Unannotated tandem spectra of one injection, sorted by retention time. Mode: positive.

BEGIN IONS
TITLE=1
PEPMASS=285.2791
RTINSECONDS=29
175.119 100
152.054 73
171.148 69
112.090 68
199.146 51
271.174 51
198.925 48
204.893 46
128.107 42
138.067 40
154.085 39
283.126 37
136.082 36
209.024 35
216.081 35
263.119 35
79.098 34
185.113 34
238.049 34
240.916 33
120.078 32
163.991 30
211.105 29
131.107 28
166.087 28
135.029 26
212.126 25
232.891 25
END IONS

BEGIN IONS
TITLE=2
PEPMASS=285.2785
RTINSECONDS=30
152.055 100
285.277 83
112.087 79
175.120 64
116.073 37
110.077 32
103.054 30
214.104 28
166.121 28
199.143 26
129.101 25
171.150 25
203.024 23
271.175 22
282.846 22
153.062 22
98.059 21
169.128 20
251.912 19
283.127 19
60.001 19
156.017 19
200.105 19
276.114 19
142.058 18
231.178 18
271.127 18
187.172 18
END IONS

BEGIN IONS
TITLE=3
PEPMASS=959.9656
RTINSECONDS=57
959.963 100
957.997 10
516.074 5
138.088 5
754.050 5
550.718 4
844.659 3
602.287 3
END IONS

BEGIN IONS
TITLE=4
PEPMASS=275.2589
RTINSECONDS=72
234.953 100
252.963 21
216.943 20
198.931 19
198.958 15
235.956 14
180.946 12
261.929 11
134.939 11
199.933 10
250.936 10
203.138 10
132.103 10
217.938 9
230.931 8
232.928 8
257.970 7
158.921 6
170.962 6
120.083 6
189.125 6
218.779 6
181.853 6
260.918 6
218.943 6
176.944 6
197.028 6
116.927 5
END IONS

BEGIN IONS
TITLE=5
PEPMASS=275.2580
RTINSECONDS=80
234.953 100
216.940 59
198.930 33
198.957 24
257.967 22
235.951 19
252.961 17
134.941 16
236.948 14
180.947 12
252.924 12
230.933 12
212.919 11
200.923 10
258.970 9
218.943 9
253.961 9
170.968 9
214.916 8
152.951 8
132.104 8
199.926 7
256.159 7
118.089 6
217.933 6
162.938 6
224.171 6
231.049 6
END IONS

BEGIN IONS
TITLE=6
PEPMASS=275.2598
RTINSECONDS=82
234.951 100
216.943 41
198.933 21
252.961 21
257.965 18
180.948 16
236.954 13
134.941 12
129.101 11
143.077 11
195.916 10
162.936 9
140.920 9
217.950 8
194.911 8
253.958 8
152.948 7
136.076 7
218.937 7
272.189 7
254.966 5
255.094 5
258.971 5
232.949 5
235.952 5
188.022 5
208.923 5
214.915 5
END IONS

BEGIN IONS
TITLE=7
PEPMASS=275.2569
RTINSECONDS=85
234.952 100
216.942 54
198.931 34
134.941 34
252.963 26
180.947 25
198.959 24
235.952 20
257.969 17
157.096 17
203.140 16
199.930 11
217.942 10
230.925 10
250.933 9
232.924 9
236.953 9
212.921 8
213.925 8
129.104 8
200.918 8
152.957 8
214.919 7
223.937 7
190.921 7
234.917 7
132.102 6
261.918 6
END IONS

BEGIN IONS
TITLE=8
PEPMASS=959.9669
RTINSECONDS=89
959.964 100
957.969 8
766.205 4
376.465 4
797.780 4
941.503 4
466.191 3
921.996 2
735.648 2
END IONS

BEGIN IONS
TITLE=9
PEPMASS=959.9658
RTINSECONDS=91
959.967 100
957.983 8
941.008 6
129.056 5
659.069 5
715.701 5
318.791 4
676.702 4
498.504 3
395.485 3
922.037 2
END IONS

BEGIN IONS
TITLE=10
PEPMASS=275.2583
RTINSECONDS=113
234.951 100
216.940 47
198.930 34
252.964 17
198.955 16
235.956 13
257.969 11
217.944 10
194.909 10
199.929 9
180.947 9
134.941 8
218.945 7
230.936 7
232.933 6
214.921 6
236.952 6
152.954 5
239.955 5
223.930 5
273.112 4
269.930 4
271.953 4
213.133 4
243.881 4
252.912 4
112.089 4
258.971 4
END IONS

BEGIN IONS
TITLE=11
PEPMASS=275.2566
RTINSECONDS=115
234.951 100
216.943 60
198.930 26
236.946 19
257.967 18
180.948 14
248.942 13
152.949 13
214.917 13
217.942 12
252.965 12
199.925 11
134.944 11
235.953 11
194.908 11
239.954 10
252.919 9
162.938 9
218.934 8
257.245 8
253.872 7
187.948 7
250.144 7
219.901 7
250.935 7
272.921 7
237.929 7
158.935 7
END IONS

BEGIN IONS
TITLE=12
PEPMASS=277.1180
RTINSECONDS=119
234.952 100
216.942 49
198.932 33
257.968 27
252.963 26
212.916 23
180.948 18
134.943 18
162.939 14
194.910 14
235.954 11
240.914 10
152.957 9
236.954 9
258.964 9
261.931 9
254.956 9
218.938 8
199.926 8
248.940 8
217.943 7
219.952 7
149.030 7
213.920 6
238.891 6
270.224 6
221.058 6
240.951 6
END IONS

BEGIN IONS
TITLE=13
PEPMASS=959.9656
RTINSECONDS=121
959.961 100
957.977 11
807.120 4
613.704 4
867.329 4
129.052 4
789.664 4
910.629 3
940.970 3
949.994 3
END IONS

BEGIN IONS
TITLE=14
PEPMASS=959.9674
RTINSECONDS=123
959.968 100
957.986 8
700.045 4
451.495 4
758.151 4
857.010 4
941.001 3
END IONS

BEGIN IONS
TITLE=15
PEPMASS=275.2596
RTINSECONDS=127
234.952 100
216.941 65
198.932 47
252.960 39
180.949 28
257.963 20
235.946 16
198.958 15
214.922 13
252.921 13
217.931 13
199.939 12
212.922 12
232.930 12
236.948 11
261.936 11
119.051 10
250.946 10
240.997 9
258.919 9
230.932 9
240.775 8
269.937 8
134.944 8
233.917 8
242.912 8
253.929 8
253.958 8
END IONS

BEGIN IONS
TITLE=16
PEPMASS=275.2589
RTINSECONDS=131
234.951 100
216.941 68
180.950 39
198.931 27
252.962 23
235.950 19
250.943 16
134.941 16
257.968 13
230.937 12
269.920 12
216.912 12
236.956 11
258.923 11
259.110 11
242.916 11
253.954 11
213.930 10
255.936 10
212.925 9
158.924 9
162.936 9
198.142 9
240.048 9
217.936 9
164.936 8
269.963 8
139.096 8
END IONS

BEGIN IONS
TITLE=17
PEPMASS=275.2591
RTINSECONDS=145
234.951 100
216.942 41
198.933 35
252.958 29
180.949 26
235.951 24
162.941 17
261.911 12
271.913 12
218.936 12
146.913 11
134.942 11
158.932 10
208.921 10
248.931 10
217.944 10
116.931 10
254.972 9
180.923 9
143.112 9
257.967 9
254.123 8
260.914 8
230.930 8
240.930 8
232.927 8
217.050 8
228.121 8
END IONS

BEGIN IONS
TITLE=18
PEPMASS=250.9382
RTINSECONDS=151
234.951 100
216.941 41
198.929 29
235.953 9
154.958 9
221.921 8
134.943 7
230.929 6
250.937 6
199.929 6
217.944 6
203.912 6
206.062 5
212.916 5
170.962 5
214.953 5
232.930 5
172.978 5
201.936 5
234.805 5
152.109 4
173.965 4
214.917 4
124.973 4
194.910 4
200.948 4
110.074 4
180.948 4
END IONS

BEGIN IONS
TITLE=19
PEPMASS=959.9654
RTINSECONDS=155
959.966 100
957.952 6
958.015 4
468.806 3
756.143 3
872.097 3
END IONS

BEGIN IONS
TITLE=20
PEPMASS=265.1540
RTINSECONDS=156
120.081 100
198.929 28
244.935 20
234.952 19
230.936 18
134.941 17
212.919 12
184.941 11
198.954 8
150.010 8
180.949 8
262.950 8
252.956 8
134.981 7
175.954 7
239.934 7
118.090 7
122.033 7
245.084 7
203.135 7
232.935 7
233.940 7
245.926 7
152.950 7
184.110 7
191.936 7
259.159 7
223.924 7
END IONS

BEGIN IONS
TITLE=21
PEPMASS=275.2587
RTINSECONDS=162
234.950 100
216.940 53
198.931 33
252.963 23
257.970 21
188.068 16
180.948 14
162.940 11
230.925 11
261.907 10
214.918 9
252.924 9
158.923 9
217.941 9
212.918 9
235.950 8
198.960 8
120.081 8
218.937 7
236.945 7
194.915 7
205.097 7
139.036 6
203.918 6
196.905 6
232.927 6
257.150 6
257.250 6
END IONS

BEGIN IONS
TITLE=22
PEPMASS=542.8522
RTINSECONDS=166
507.498 100
498.490 78
508.011 35
428.858 30
446.869 26
480.482 22
465.875 20
498.994 19
448.861 16
447.854 14
411.848 14
410.845 14
489.485 13
359.875 13
503.830 11
374.831 11
464.870 11
114.859 11
393.829 11
491.706 11
314.848 10
464.171 10
368.898 9
431.857 9
442.481 9
394.669 9
466.123 9
502.494 9
END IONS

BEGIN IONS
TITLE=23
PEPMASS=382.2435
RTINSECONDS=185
382.244 100
251.151 45
110.071 37
199.142 25
223.158 23
201.126 17
136.076 16
313.200 16
314.200 15
178.134 14
380.223 13
182.079 13
120.079 12
179.138 12
335.997 12
342.179 12
172.156 12
173.125 12
129.099 11
266.123 11
265.113 11
229.126 11
252.154 11
234.101 11
159.094 10
162.091 10
159.076 10
156.109 10
END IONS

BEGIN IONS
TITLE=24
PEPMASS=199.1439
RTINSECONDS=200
138.964 100
174.981 82
120.954 48
156.971 47
134.944 24
140.960 16
179.990 16
175.978 14
176.971 13
152.954 13
158.977 12
106.993 11
171.149 10
116.930 10
116.978 10
153.951 10
157.943 8
163.970 8
173.127 8
157.998 8
171.040 7
139.961 7
182.941 7
191.936 7
194.910 6
141.955 6
162.943 6
137.961 6
END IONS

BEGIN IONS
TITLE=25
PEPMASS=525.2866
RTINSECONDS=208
525.288 100
523.195 23
120.081 23
187.106 17
136.078 16
201.123 16
523.764 16
129.099 15
523.725 14
523.264 14
166.085 14
314.207 13
519.256 13
209.106 13
477.718 13
188.109 12
384.199 12
522.278 12
203.106 12
397.157 11
432.188 11
300.149 11
270.086 11
110.069 11
166.055 11
482.590 11
129.068 10
141.105 10
END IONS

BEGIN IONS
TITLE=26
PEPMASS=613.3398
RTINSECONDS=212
613.341 100
214.165 7
129.102 7
610.799 7
265.125 6
611.253 5
611.301 5
558.296 5
171.115 5
397.277 5
136.073 5
536.229 5
147.118 5
357.217 4
159.069 4
505.888 4
518.716 4
376.173 4
546.227 4
133.087 4
445.192 4
330.105 4
410.691 4
597.244 4
500.388 4
560.667 4
313.097 4
586.845 4
END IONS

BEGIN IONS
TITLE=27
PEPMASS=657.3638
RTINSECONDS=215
657.367 100
655.324 13
655.277 9
655.369 9
159.075 8
357.118 7
443.206 7
474.197 7
610.334 7
655.809 7
654.686 7
655.859 6
654.870 6
120.081 6
258.133 6
539.862 6
622.332 6
623.289 6
483.779 6
298.170 6
651.739 6
217.078 6
136.075 6
173.124 6
529.323 6
303.152 6
549.911 6
384.188 5
END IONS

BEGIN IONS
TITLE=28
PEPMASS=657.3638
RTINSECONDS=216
657.366 100
136.078 11
129.103 10
655.294 9
211.143 8
654.338 8
654.620 8
546.186 8
201.128 7
508.163 7
187.069 7
199.116 7
304.161 7
185.094 6
655.376 6
478.723 6
653.334 6
229.114 6
242.182 6
245.114 6
543.273 6
545.913 6
183.148 6
523.210 6
647.704 6
328.091 5
342.117 5
556.803 5
END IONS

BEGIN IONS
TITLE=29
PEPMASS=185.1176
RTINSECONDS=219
185.115 100
133.978 48
142.984 28
124.974 23
106.963 21
88.952 19
97.958 17
115.970 15
156.972 15
138.965 14
174.986 14
172.968 12
145.953 11
154.962 11
134.945 11
120.953 9
166.965 9
173.965 7
132.017 7
139.961 7
143.986 7
100.933 7
122.963 6
111.963 6
136.945 6
145.105 6
163.963 6
118.934 6
END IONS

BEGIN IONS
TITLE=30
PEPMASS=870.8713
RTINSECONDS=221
870.869 100
843.138 55
867.393 54
159.088 49
843.877 49
866.627 38
867.873 36
860.119 34
839.856 33
867.623 32
868.419 29
861.393 28
868.118 27
843.608 25
859.867 25
849.629 25
295.165 25
120.081 24
825.874 24
846.883 24
844.108 24
866.388 24
840.346 23
859.352 23
860.357 23
831.430 22
849.920 22
844.382 21
END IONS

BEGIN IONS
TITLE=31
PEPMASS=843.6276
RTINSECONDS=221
843.628 100
159.092 4
832.620 3
836.633 3
836.895 3
841.406 2
839.123 2
824.994 2
833.123 2
120.082 2
838.633 2
839.586 2
815.606 2
832.189 2
832.869 2
839.609 2
811.358 2
837.139 2
806.875 2
778.312 2
840.449 2
834.380 2
841.300 2
215.138 2
837.372 2
716.543 1
END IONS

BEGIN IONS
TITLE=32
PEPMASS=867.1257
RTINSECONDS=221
859.379 100
682.509 97
854.853 83
136.075 83
843.872 76
843.385 75
682.672 70
862.888 64
863.374 63
843.626 61
865.112 60
844.127 59
865.376 59
842.867 57
857.396 57
862.612 49
137.082 47
864.855 47
120.081 46
673.742 46
682.239 44
682.281 44
865.438 44
861.145 43
END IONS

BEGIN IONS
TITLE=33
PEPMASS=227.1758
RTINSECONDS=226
184.970 100
138.964 54
120.954 44
166.957 39
174.985 38
200.947 31
156.975 27
185.973 25
163.939 15
148.948 14
183.954 14
146.913 13
191.942 12
186.965 12
104.959 11
167.958 11
202.982 11
164.933 10
174.932 8
193.954 8
209.940 8
130.069 8
167.920 8
192.954 8
156.930 8
224.919 8
216.760 8
155.919 8
END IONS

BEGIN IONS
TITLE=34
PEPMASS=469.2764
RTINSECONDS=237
469.275 100
451.262 17
130.066 16
132.101 11
433.258 11
399.174 10
373.174 10
428.832 10
355.212 9
430.370 9
281.033 8
430.836 8
454.729 8
376.798 7
467.711 7
367.876 7
318.043 7
377.134 7
404.177 7
340.004 7
225.071 7
302.135 7
454.666 7
458.925 6
359.317 6
294.752 6
351.661 6
194.116 6
END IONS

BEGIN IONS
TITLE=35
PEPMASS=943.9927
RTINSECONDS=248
943.989 100
120.084 16
186.123 10
129.101 9
229.150 8
110.074 8
395.266 8
835.732 7
387.193 7
261.161 7
386.195 7
875.742 7
199.182 7
645.826 6
841.456 6
543.238 6
357.178 6
922.006 6
929.157 6
639.137 6
201.124 6
315.146 6
925.548 6
398.038 6
642.309 6
834.295 6
702.895 6
834.192 6
END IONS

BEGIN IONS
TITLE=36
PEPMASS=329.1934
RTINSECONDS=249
329.191 100
327.175 24
253.040 14
189.018 10
281.910 9
289.125 9
215.894 8
266.975 8
306.892 8
269.921 8
272.895 8
298.131 8
223.924 8
325.082 8
120.145 8
286.277 8
317.940 8
238.129 8
267.261 8
241.986 8
285.229 8
296.064 8
299.895 7
327.146 7
289.028 7
268.268 7
290.901 6
304.299 6
END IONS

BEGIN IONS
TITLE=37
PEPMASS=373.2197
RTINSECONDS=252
373.220 100
354.887 30
355.889 12
356.877 9
254.871 8
336.873 7
318.872 6
257.181 6
330.882 6
143.079 5
200.947 5
198.954 5
337.872 4
329.882 4
331.217 4
134.939 4
274.188 4
316.187 4
270.918 4
266.867 4
278.764 4
330.408 4
222.127 4
288.162 4
319.866 4
326.899 4
168.075 4
208.088 4
END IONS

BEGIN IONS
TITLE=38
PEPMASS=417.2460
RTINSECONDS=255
417.246 100
120.082 11
368.888 10
318.871 10
329.882 9
360.371 9
361.851 9
370.874 9
314.842 9
276.871 8
166.088 8
366.875 8
332.857 7
325.889 7
320.888 7
327.877 7
368.055 7
381.941 7
400.861 7
201.974 6
129.101 6
246.871 6
241.158 6
396.859 6
367.102 6
323.862 6
388.373 6
291.871 6
END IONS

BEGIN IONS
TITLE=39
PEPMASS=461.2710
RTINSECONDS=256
461.271 100
290.896 10
272.888 8
428.829 6
459.760 5
382.214 5
324.989 4
362.249 4
403.856 4
433.669 4
446.489 4
343.158 4
418.185 4
440.801 4
333.345 4
337.406 4
408.831 4
119.016 4
355.884 4
188.158 4
396.350 4
200.150 4
183.113 4
183.132 4
121.025 4
187.156 4
368.866 3
350.878 3
END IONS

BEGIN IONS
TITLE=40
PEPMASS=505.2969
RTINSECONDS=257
505.298 100
503.328 10
359.860 8
415.158 7
415.821 7
436.303 7
497.992 7
482.393 7
197.073 7
427.837 7
498.488 7
159.099 7
233.168 7
332.122 6
484.220 6
420.812 6
434.191 6
475.915 6
332.852 5
441.489 5
326.669 5
360.866 5
463.823 5
END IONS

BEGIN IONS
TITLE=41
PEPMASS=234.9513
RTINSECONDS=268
234.950 100
216.937 33
200.947 31
198.935 23
198.927 20
191.941 19
184.944 14
170.965 13
212.960 13
104.956 13
158.925 11
182.933 11
133.065 11
120.952 10
194.910 10
232.939 10
168.973 9
216.011 9
67.944 9
127.092 9
209.951 9
218.944 9
146.949 9
164.134 9
133.985 8
173.925 8
183.934 8
199.925 8
END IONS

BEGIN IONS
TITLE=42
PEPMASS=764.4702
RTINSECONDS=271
764.466 100
247.147 21
623.393 12
227.181 11
665.415 11
199.179 10
360.222 10
159.107 9
391.238 9
601.423 9
460.326 9
129.102 9
396.228 8
511.292 8
421.234 8
136.077 8
704.710 8
213.158 8
292.165 7
183.146 7
499.287 7
599.296 7
520.633 7
702.821 7
761.035 7
120.095 7
651.376 7
221.110 7
END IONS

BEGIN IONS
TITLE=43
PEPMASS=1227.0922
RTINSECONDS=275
306.081 100
275.040 94
308.079 64
277.036 58
307.085 21
276.042 15
309.080 13
278.038 10
279.034 10
310.074 9
158.977 6
280.038 4
860.397 3
311.084 3
124.010 3
295.791 3
1098.878 3
656.331 2
92.896 2
176.173 2
129.074 2
160.975 2
279.937 2
198.983 2
159.979 1
END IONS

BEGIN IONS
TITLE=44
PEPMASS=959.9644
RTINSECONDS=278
959.965 100
173.135 15
129.102 14
136.079 14
419.194 10
244.086 9
155.078 9
736.888 7
833.888 7
516.212 7
734.277 7
306.120 7
199.113 6
391.204 6
565.986 6
302.145 6
458.244 6
788.383 6
841.924 6
913.498 6
314.177 6
330.805 6
498.308 6
231.114 6
243.061 6
263.125 6
345.211 6
129.079 6
END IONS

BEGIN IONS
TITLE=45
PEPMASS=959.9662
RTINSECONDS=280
959.958 100
940.983 9
957.983 7
229.144 7
901.733 7
206.779 7
713.161 7
755.356 7
120.078 7
727.733 7
746.702 7
201.125 6
594.334 6
818.608 6
200.099 5
825.985 5
872.360 5
849.523 5
300.188 4
898.961 4
END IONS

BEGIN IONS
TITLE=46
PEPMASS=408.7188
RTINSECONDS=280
408.720 100
406.712 23
406.212 17
400.217 16
232.941 13
197.903 11
327.887 9
328.379 8
284.008 7
350.880 7
234.114 7
228.013 7
258.149 7
380.695 7
123.121 7
377.234 7
262.136 7
304.882 7
379.892 7
356.856 6
387.163 6
176.104 6
300.879 6
348.276 6
313.183 6
393.354 6
342.871 6
217.941 5
END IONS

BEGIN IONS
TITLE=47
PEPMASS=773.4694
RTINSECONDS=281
773.470 100
315.182 52
159.091 46
298.154 44
247.143 36
360.229 27
129.101 26
258.158 21
417.225 20
292.168 19
233.165 19
261.166 18
471.290 18
286.151 17
299.160 17
227.177 16
524.316 16
199.185 16
248.173 16
561.316 15
312.226 15
185.165 15
417.252 14
674.397 14
225.141 14
170.057 14
197.166 14
399.236 13
END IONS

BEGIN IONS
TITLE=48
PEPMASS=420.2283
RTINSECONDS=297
420.227 100
130.063 27
347.178 12
348.691 10
356.173 9
341.197 8
359.878 8
380.907 8
347.689 8
300.902 7
262.139 7
313.209 7
412.713 7
295.195 6
400.209 6
406.220 6
331.213 6
335.838 6
350.891 6
261.885 6
302.903 6
168.075 6
283.151 6
332.863 6
238.092 6
313.160 6
321.874 6
131.070 6
END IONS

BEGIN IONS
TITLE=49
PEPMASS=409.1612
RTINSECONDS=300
409.162 100
367.190 11
323.225 9
350.866 9
341.238 9
359.239 9
379.691 8
324.228 7
333.207 7
376.887 7
366.851 7
256.866 7
225.107 6
274.849 6
356.192 6
357.954 6
358.304 6
235.879 6
243.946 6
404.824 6
314.841 6
326.385 6
223.934 6
228.936 6
359.868 6
366.173 6
169.204 5
241.932 5
END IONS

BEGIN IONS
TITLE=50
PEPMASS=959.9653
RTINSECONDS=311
959.964 100
120.087 15
765.090 12
597.273 10
717.118 10
799.411 9
368.166 9
259.217 8
502.762 8
486.248 8
595.991 8
786.877 8
331.181 8
138.070 8
225.118 7
159.092 5
596.300 5
END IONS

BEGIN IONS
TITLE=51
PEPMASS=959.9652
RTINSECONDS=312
959.968 100
129.100 8
700.346 6
339.195 5
619.364 5
857.641 5
543.407 5
666.848 5
820.368 5
147.108 5
458.238 5
507.482 5
652.206 5
185.132 4
171.115 4
187.106 4
815.359 4
631.578 4
173.091 4
640.375 4
269.133 4
228.137 3
END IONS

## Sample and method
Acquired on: maXis
Method: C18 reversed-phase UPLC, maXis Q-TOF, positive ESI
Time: day 14 (visit 2)
Clinical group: chronic periodontitis
Study: Periodontitis
